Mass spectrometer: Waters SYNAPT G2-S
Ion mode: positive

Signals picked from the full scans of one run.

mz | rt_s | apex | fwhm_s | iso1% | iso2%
737.012 | 601 | 4.7e2 | 7 | - | -
740.973 | 602 | 2.6e3 | 17 | 48 | 51
109.013 | 602 | 2.0e3 | 18 | - | -
633.011 | 602 | 1.9e3 | 5 | 66 | -
322.001 | 602 | 1.8e3 | 11 | - | -
536.997 | 602 | 1.8e3 | 5 | 47 | -
430.499 | 602 | 1.8e3 | 5 | - | -
632.011 | 602 | 1.6e3 | 5 | 83 | -
127.024 | 602 | 1.6e3 | 21 | 18 | 47
599.056 | 602 | 1.5e3 | 11 | 36 | 26
323.002 | 602 | 1.3e3 | 10 | - | -
680.998 | 602 | 1.3e3 | 5 | 86 | -
477.987 | 602 | 1.3e3 | 6 | 73 | -
478.987 | 602 | 1.3e3 | 6 | 60 | -
535.998 | 602 | 1.2e3 | 6 | 97 | -
728.024 | 602 | 1.0e3 | 5 | 112 | -
167.035 | 602 | 8.8e2 | 22 | - | -
339.004 | 602 | 8.7e2 | 13 | - | -
644.495 | 602 | 8.6e2 | 5 | - | -
574.000 | 602 | 8.3e2 | 6 | 93 | -
643.494 | 602 | 7.2e2 | 5 | - | -
692.985 | 602 | 7.2e2 | 5 | - | -
265.019 | 602 | 7.1e2 | 18 | - | -
689.990 | 602 | 6.9e2 | 6 | 50 | -
466.954 | 602 | 6.5e2 | 20 | - | -
171.030 | 602 | 6.2e2 | 14 | - | -
621.526 | 602 | 6.1e2 | 5 | - | -
847.010 | 602 | 5.0e2 | 8 | - | -
195.050 | 603 | 2.2e3 | 18 | 23 | 17
419.016 | 603 | 1.9e3 | 6 | 43 | -
681.997 | 603 | 1.8e3 | 7 | 54 | -
195.030 | 603 | 1.1e3 | 7 | - | -
210.025 | 603 | 9.7e2 | 20 | - | -
196.028 | 603 | 7.9e2 | 19 | - | -
634.972 | 603 | 7.6e2 | 10 | 69 | -
274.045 | 603 | 7.6e2 | 11 | - | -
584.985 | 603 | 6.7e2 | 6 | 91 | -
682.995 | 603 | 6.6e2 | 7 | - | -
411.990 | 603 | 5.7e2 | 6 | - | -
739.009 | 603 | 5.5e2 | 12 | 127 | -
